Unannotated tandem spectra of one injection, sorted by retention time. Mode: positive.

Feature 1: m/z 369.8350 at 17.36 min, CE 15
189.859 33; 191.868 34; 224.908 51; 232.849 44; 233.884 43; 249.833 46; 251.829 100; 269.836 39; 277.811 34; 287.851 77; 295.819 41; 312.831 39; 316.948 39; 331.803 36

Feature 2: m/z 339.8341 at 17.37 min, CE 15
130.049 69; 188.833 48; 189.842 58; 190.828 67; 207.853 50; 226.859 54; 233.836 96; 256.845 98; 260.851 58; 276.855 54; 304.822 100; 305.784 60; 318.853 79; 324.868 56

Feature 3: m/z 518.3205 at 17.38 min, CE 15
184.075 66; 210.904 54; 269.816 61; 286.807 57; 293.810 54; 313.275 100; 314.846 91; 392.816 72; 393.234 54; 401.462 85; 427.806 70; 459.243 58; 459.252 72; 500.120 87

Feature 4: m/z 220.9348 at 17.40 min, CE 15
111.894 35; 116.061 44; 132.913 37; 151.920 37; 186.241 100; 192.806 44

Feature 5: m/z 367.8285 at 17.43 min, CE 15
116.929 65; 136.063 92; 169.021 47; 177.019 100; 181.051 53; 213.844 49; 232.896 53; 248.857 57; 252.889 67; 262.047 59; 277.807 57; 293.173 49; 305.789 84; 333.748 57

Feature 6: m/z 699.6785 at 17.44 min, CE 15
397.048 78; 402.721 47; 496.145 47; 502.721 52; 507.700 55; 512.156 45; 518.816 52; 542.672 78; 559.616 45; 585.698 54; 612.236 100; 623.580 47; 635.738 54; 658.594 47

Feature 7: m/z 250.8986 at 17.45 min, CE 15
134.893 100; 156.067 70; 220.423 73

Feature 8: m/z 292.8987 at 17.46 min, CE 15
127.867 49; 129.904 69; 151.905 57; 173.872 50; 183.118 45; 187.870 74; 201.050 69; 202.896 50; 209.873 100; 216.838 69; 227.880 50; 255.880 45; 260.819 62; 267.768 76

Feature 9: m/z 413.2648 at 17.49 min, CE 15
119.912 60; 139.099 51; 140.958 42; 181.095 43; 204.833 60; 204.839 46; 251.020 39; 265.800 49; 304.754 61; 324.861 42; 353.768 45; 355.803 100; 363.826 45; 398.735 43

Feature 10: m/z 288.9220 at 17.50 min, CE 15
118.875 43; 130.895 42; 140.918 29; 172.860 36; 193.055 30; 200.847 49; 200.898 36; 209.871 55; 210.874 31; 211.870 36; 211.878 33; 226.859 35; 251.900 100; 256.881 49

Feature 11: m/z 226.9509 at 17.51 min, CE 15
127.155 100; 134.893 32; 140.901 52; 167.913 42; 174.188 24

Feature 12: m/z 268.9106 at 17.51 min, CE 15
120.910 24; 150.903 32; 162.935 44; 178.926 32; 180.005 23; 199.928 36; 210.878 100; 212.873 23; 228.881 29; 233.869 21; 253.785 42

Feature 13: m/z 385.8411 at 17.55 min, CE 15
183.874 63; 201.905 50; 236.855 79; 254.842 65; 256.849 75; 261.787 50; 266.791 79; 271.850 48; 282.816 50; 307.804 50; 311.834 100; 325.785 50; 326.804 56; 329.799 90

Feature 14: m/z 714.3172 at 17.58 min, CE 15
301.212 76; 329.006 81; 356.020 57; 428.221 98; 449.287 93; 480.210 95; 496.515 74; 512.794 95; 570.681 100; 602.768 67; 615.564 100; 623.742 83; 630.668 62; 646.707 67

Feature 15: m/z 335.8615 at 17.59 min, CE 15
128.890 59; 156.882 60; 187.834 64; 200.155 100; 201.866 81; 202.836 70; 204.832 94; 216.875 57; 222.849 78; 250.836 89; 252.903 66; 253.071 68; 255.861 85; 317.853 96

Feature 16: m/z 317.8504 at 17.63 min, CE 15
132.861 59; 187.861 61; 190.899 56; 198.830 46; 200.937 49; 203.856 63; 206.817 43; 212.837 71; 213.820 41; 229.856 54; 235.137 100; 262.860 46; 277.892 49; 283.107 68

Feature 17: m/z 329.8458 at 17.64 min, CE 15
147.044 55; 150.918 53; 197.838 57; 198.842 64; 213.892 59; 217.843 100; 226.869 52; 249.830 63; 250.848 83; 253.829 62; 267.802 86; 268.874 52; 287.863 60; 291.835 52

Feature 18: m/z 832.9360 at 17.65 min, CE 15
147.069 59; 341.024 55; 370.065 52; 530.657 82; 550.647 93; 591.557 66; 610.772 70; 654.291 93; 711.714 100; 723.004 95; 727.142 75; 768.862 77; 788.900 55; 792.870 64

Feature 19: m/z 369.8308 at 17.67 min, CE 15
112.919 47; 119.040 39; 129.932 38; 136.060 46; 149.047 44; 150.186 58; 168.939 50; 238.876 56; 240.842 40; 276.829 40; 289.789 39; 336.898 100; 344.686 46; 353.049 39

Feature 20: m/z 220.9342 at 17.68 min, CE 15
156.979 40; 168.338 100; 207.028 23

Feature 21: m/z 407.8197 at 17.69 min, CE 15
136.062 100; 201.916 42; 229.807 52; 230.171 33; 232.806 36; 261.778 44; 264.792 47; 264.802 82; 274.759 33; 299.771 38; 318.799 38; 326.796 48; 326.805 42; 327.787 35

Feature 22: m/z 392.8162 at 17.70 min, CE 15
148.056 82; 189.072 56; 212.822 80; 218.875 59; 239.876 87; 244.798 100; 267.808 85; 293.805 68; 293.854 69; 334.791 64; 339.297 100; 352.772 57; 360.818 48; 377.200 51

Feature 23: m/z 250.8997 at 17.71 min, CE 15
131.096 100; 150.913 80; 151.922 45; 172.861 41

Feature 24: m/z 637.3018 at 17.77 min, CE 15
275.923 89; 283.984 83; 305.022 100; 343.777 78; 348.770 54; 408.936 50; 411.718 50; 433.743 50; 435.757 57; 451.684 52; 457.725 54; 476.742 65; 524.722 54; 637.308 61

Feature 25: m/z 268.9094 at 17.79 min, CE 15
136.062 82; 138.880 68; 170.874 65; 176.912 65; 198.932 56; 204.904 53; 207.994 97; 209.871 53; 210.879 74; 222.878 100; 227.886 56; 235.850 53; 246.822 68; 257.116 65

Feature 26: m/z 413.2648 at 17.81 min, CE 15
142.946 83; 204.834 69; 213.836 72; 228.012 100; 249.834 93; 251.776 66; 258.798 67; 262.892 93; 280.929 53; 283.806 91; 293.823 52; 301.147 62; 355.807 95; 396.780 64

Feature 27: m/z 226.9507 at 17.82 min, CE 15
121.038 100; 148.926 90; 222.049 79

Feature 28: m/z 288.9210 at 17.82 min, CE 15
134.944 44; 159.028 100; 167.848 46; 174.178 56; 188.834 46; 189.976 46; 198.876 68; 206.902 73; 210.870 56; 214.868 56; 229.165 83; 231.832 59; 254.843 46; 278.925 93

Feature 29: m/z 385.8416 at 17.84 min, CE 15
119.035 61; 211.851 65; 247.803 53; 253.859 60; 256.849 84; 270.789 72; 280.897 58; 286.221 100; 286.788 98; 300.802 56; 301.319 81; 327.845 68; 350.718 60; 353.764 60

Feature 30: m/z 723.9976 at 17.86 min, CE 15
200.862 76; 241.103 55; 249.989 52; 475.684 85; 496.318 100; 545.632 48; 562.723 66; 567.580 75; 619.850 58; 633.555 49; 633.618 46; 642.237 85; 679.681 49; 705.603 57

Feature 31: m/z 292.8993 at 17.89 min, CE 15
105.054 89; 121.034 79; 157.034 76; 163.006 74; 167.037 63; 171.837 79; 183.115 82; 204.098 71; 204.136 74; 209.868 63; 232.829 97; 234.826 87; 235.102 79; 239.183 100

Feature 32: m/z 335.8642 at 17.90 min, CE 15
132.905 53; 171.853 59; 171.861 62; 172.860 49; 184.905 100; 189.873 73; 192.855 49; 204.826 57; 206.906 61; 220.817 84; 234.845 59; 240.857 92; 274.303 57; 289.854 57

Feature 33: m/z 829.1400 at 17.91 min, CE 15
163.027 100; 360.998 57; 450.395 59; 596.632 59; 648.155 78; 693.638 81; 693.685 81; 713.650 73; 716.776 62; 752.153 86; 761.748 65; 774.664 68; 785.450 89; 790.250 62

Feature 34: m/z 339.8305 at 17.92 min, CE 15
112.901 29; 142.913 27; 171.856 43; 173.084 30; 192.849 27; 192.888 34; 206.896 29; 207.837 26; 209.836 31; 261.827 30; 275.840 47; 276.828 100; 281.209 26; 326.968 44

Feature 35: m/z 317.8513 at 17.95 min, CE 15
111.895 64; 133.034 67; 143.951 64; 162.948 49; 174.877 71; 188.917 100; 190.878 47; 190.953 47; 199.832 53; 212.848 64; 252.839 64; 254.871 53; 262.834 56; 313.131 64

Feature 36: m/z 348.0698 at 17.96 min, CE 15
136.062 12; 204.834 100; 205.832 8; 222.846 7; 232.872 8; 240.853 8; 249.835 19; 266.838 14; 267.837 8; 274.821 9; 295.824 7; 302.852 7; 306.864 7; 321.379 9

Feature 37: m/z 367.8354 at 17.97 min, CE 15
190.863 63; 204.836 48; 209.897 48; 223.844 59; 244.787 60; 264.883 62; 264.926 74; 273.302 52; 278.804 59; 289.794 83; 289.836 66; 312.802 52; 352.037 50; 357.721 100

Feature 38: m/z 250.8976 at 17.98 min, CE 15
148.909 100; 161.970 47; 210.037 50

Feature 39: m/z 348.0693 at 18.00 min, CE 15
136.062 27; 156.891 18; 157.897 8; 204.833 100; 218.869 8; 222.840 18; 236.869 9; 249.830 16; 250.827 11; 258.830 23; 266.829 12; 266.842 11; 293.823 17; 330.829 12

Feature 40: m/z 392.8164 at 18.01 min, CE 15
165.127 67; 176.911 92; 189.962 53; 222.017 53; 230.841 82; 255.823 59; 258.836 56; 260.030 55; 262.810 73; 284.823 53; 289.772 63; 304.764 100; 309.850 76; 355.764 57

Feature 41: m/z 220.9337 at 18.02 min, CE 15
118.174 100; 130.896 100; 157.780 88

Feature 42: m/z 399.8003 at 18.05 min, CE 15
158.927 51; 184.001 100; 196.935 47; 220.839 54; 249.800 46; 251.831 62; 254.804 70; 276.769 47; 288.846 61; 311.841 56; 326.802 54; 358.026 58; 381.094 65; 381.194 82

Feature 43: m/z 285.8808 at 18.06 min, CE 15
111.083 18; 143.037 25; 185.036 18; 192.867 17; 192.872 27; 207.992 18; 208.218 17; 209.868 19; 209.875 100; 212.874 36; 227.883 52; 228.880 38; 229.853 27; 250.906 25

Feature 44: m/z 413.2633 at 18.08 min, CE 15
219.844 48; 231.790 33; 240.877 50; 249.805 48; 250.891 34; 265.806 100; 287.889 39; 292.751 45; 327.810 79; 337.757 45; 355.804 51; 369.828 34; 370.780 40; 413.260 73

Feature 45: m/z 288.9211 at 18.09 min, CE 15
117.070 75; 132.906 68; 139.919 79; 149.902 68; 164.931 79; 175.103 60; 194.874 57; 197.106 86; 208.891 96; 209.870 68; 229.874 71; 237.891 100; 248.925 71; 273.836 64

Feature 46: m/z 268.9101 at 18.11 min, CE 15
132.900 51; 156.891 80; 171.861 73; 181.860 39; 189.871 41; 192.883 49; 199.932 98; 215.875 78; 218.891 54; 224.915 100; 252.945 46

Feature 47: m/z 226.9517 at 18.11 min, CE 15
111.474 100

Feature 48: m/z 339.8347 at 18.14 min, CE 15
123.094 70; 190.835 46; 204.832 68; 206.906 66; 207.885 70; 234.834 56; 240.841 54; 252.820 72; 253.881 84; 262.849 62; 282.828 100; 284.881 54; 286.183 96; 299.926 48

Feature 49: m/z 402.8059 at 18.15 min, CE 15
180.901 92; 224.891 72; 224.916 92; 225.956 72; 231.877 81; 242.836 68; 251.824 100; 259.860 64; 265.810 85; 277.832 74; 326.805 70; 330.816 68; 348.073 77; 373.814 79

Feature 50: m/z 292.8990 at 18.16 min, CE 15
111.975 95; 129.071 55; 132.902 62; 136.951 48; 150.055 55; 151.905 64; 186.871 50; 202.846 76; 202.893 100; 207.904 62; 215.906 71; 233.871 45; 243.998 71; 258.900 93

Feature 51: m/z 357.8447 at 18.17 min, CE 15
145.932 52; 201.133 65; 206.899 100; 240.885 35; 249.833 57; 252.853 43; 254.843 81; 256.258 39; 264.804 36; 278.837 35; 292.958 39; 304.857 52; 339.841 57; 341.831 64

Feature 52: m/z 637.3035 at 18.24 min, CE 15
120.081 42; 269.041 51; 330.876 44; 392.027 61; 397.710 49; 439.728 100; 443.764 67; 456.884 56; 458.811 58; 476.802 47; 477.799 51; 514.692 74; 527.707 56; 592.173 56

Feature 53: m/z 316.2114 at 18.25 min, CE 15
116.936 50; 118.921 47; 133.102 100; 136.065 50; 144.935 59; 158.901 55; 174.874 50; 175.851 50; 199.145 65; 204.832 56; 209.837 56; 240.832 85; 265.829 47; 276.826 53

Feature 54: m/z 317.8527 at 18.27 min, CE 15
139.866 47; 144.931 39; 173.196 38; 177.063 53; 179.851 61; 184.869 51; 195.865 49; 198.899 100; 208.177 53; 214.855 82; 225.839 74; 272.814 37; 292.906 47; 302.983 82

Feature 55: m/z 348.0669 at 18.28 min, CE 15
136.058 33; 136.064 68; 204.826 20; 204.835 100; 206.834 24; 206.907 35; 243.844 19; 247.854 23; 248.830 46; 258.311 22; 266.837 20; 266.842 23; 273.117 24; 307.847 27

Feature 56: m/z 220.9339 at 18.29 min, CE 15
104.109 49; 159.899 51; 178.906 100

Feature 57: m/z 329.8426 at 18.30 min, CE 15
122.960 69; 132.907 100; 150.914 69; 156.891 42; 158.927 72; 202.857 43; 210.873 49; 212.852 67; 226.898 44; 242.948 44; 254.832 62; 267.842 53; 270.849 69; 287.841 43

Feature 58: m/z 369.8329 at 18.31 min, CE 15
112.901 51; 147.180 63; 156.865 45; 214.891 71; 233.841 49; 242.744 55; 249.834 51; 256.989 49; 292.027 49; 292.820 61; 293.815 47; 295.747 100; 334.870 75; 350.777 45

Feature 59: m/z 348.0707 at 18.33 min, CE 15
187.828 7; 204.831 100; 205.835 7; 213.830 7; 222.843 12; 228.879 7; 248.824 12; 249.838 14; 262.874 11; 266.827 7; 266.836 10; 277.252 8; 309.799 7; 310.807 7

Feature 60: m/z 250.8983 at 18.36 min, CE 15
108.992 19; 116.931 100; 128.874 19; 133.102 38; 133.911 28; 146.812 45; 147.085 35; 154.910 29; 165.071 21; 167.085 19; 170.904 18; 186.912 19; 197.023 21

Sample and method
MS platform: Waters SYNAPT G2-S
